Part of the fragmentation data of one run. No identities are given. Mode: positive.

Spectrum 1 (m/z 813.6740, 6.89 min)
strong (>30%): 184.0726
medium (5-30%): 124.9997 146.9760 158.9617 180.9280 185.0751 185.1368 208.0021 265.2076 303.1392 337.1762 362.2454 370.8807 393.1640 421.2589 462.2845 479.2771 481.2505 605.5579 692.4712 756.5491 811.6080

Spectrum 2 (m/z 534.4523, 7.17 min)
strong (>30%): 242.2840
medium (5-30%): 91.9987 98.9297 161.0555 162.0519 163.0174 212.1546 220.1002 236.0140 242.1519 243.2887 267.0885 280.1583 287.0808 291.1978 293.1756 342.2028 355.2127 362.1614 389.2482 414.2546 474.2867

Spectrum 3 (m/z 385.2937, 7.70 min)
strong (>30%): 324.3265 385.2935
medium (5-30%): 97.0955 121.0990 125.0219 145.1167 147.0918 183.0574 184.0701 193.0886 209.1243 325.3272
weak (<5%): 95.0787 104.0055 109.0608 109.0982 120.0795 123.1111 139.8845 156.8835 177.0058 354.3555

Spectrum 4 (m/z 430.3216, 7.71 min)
strong (>30%): 220.1033 233.1856 333.1987 403.0878 430.3246
medium (5-30%): 80.0562 95.0807 119.0861 121.1011 123.1111 135.1109 144.0172 149.1288 219.1047 259.1183 283.1439 285.9538 311.2922 321.1969 373.8845 374.2305 414.2387

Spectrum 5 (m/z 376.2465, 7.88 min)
strong (>30%): 264.1209 316.2270 376.2477
medium (5-30%): 96.0756 136.1110 137.1019 141.0860 143.0818 164.1046 171.1128 175.0881 182.1076 185.0799 199.1138 202.1022 202.1203 204.0965 205.0889 217.1228 261.0351 317.2295 331.2274

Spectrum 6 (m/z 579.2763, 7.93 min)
strong (>30%): 579.2735
medium (5-30%): 87.9784 119.0881 120.0859 137.1331 176.0205 189.0849 192.1064 199.1458 219.1793 247.9489 249.1398 270.1018 311.2544 407.1619 417.2984 446.3246 459.2761 490.3634 520.2949 561.2615 576.4161

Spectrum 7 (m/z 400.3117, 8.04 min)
strong (>30%): 85.0627 99.0782 105.0727 107.0791 124.9998 153.0777 157.0157 162.9518 167.0654 184.0719 215.1478 280.1286 286.1156 339.2167 397.2549 400.3126
medium (5-30%): 86.0962 121.0947 195.1328 197.0730 201.0246 288.2446

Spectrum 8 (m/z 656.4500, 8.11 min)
strong (>30%): 259.1695 302.2097 377.2282 388.2480
medium (5-30%): 128.1687 133.0874 141.0908 200.8579 233.0307 248.0335 260.1686 281.1370 303.2158 306.1731 327.1593 378.2372 379.2367 479.3468 502.1913 546.2280 577.9558 593.4218

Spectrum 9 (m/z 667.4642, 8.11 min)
strong (>30%): 388.2471 389.2511
medium (5-30%): 86.0905 163.0403 176.0628 187.1764 215.1270 228.1198 248.0930 248.7510 264.2676 264.3149 277.1252 311.2561 336.1186 353.0505 385.1583 388.3025 390.2474 422.2591 494.1918 552.3356

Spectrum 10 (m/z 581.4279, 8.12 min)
strong (>30%): 302.2085
medium (5-30%): 117.0878 173.8331 184.0645 192.0954 215.0715 223.8882 242.1611 254.1758 273.1224 273.9015 301.1367 302.1363 303.2116 303.2603 314.2026 324.2462 332.2402 348.1300 349.2696 423.7717 447.3018

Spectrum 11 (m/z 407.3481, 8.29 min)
strong (>30%): 184.0728
medium (5-30%): 109.0981 113.0915 135.1108 142.0724 149.0486 185.0772 187.1546 209.0823 219.1693 247.1077 247.2671 264.2679 265.2690 275.2686 285.1341 295.1269 305.2541 307.2230 352.3300 405.2495 405.3296

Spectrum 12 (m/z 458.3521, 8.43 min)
strong (>30%): 458.3518
medium (5-30%): 105.0011 123.1109 123.9682 133.0965 135.0437 143.0834 171.0946 184.0726 209.7524 277.1250 313.2765 332.2085 333.0931 337.0666 345.3131 357.3098 373.2462 397.2341 420.3046 442.2018 456.1460

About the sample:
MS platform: maXis
Study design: Cultured microbial communities from cystic fibrosis sputum were grown in tubes and sectioned along an oxygen gradient. Tubes were treated with antibiotics (tobramycin) or left untreated, and sections were profiled by LC-MS.
Sample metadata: run type: blank
Title: 3D WinCF Tubes
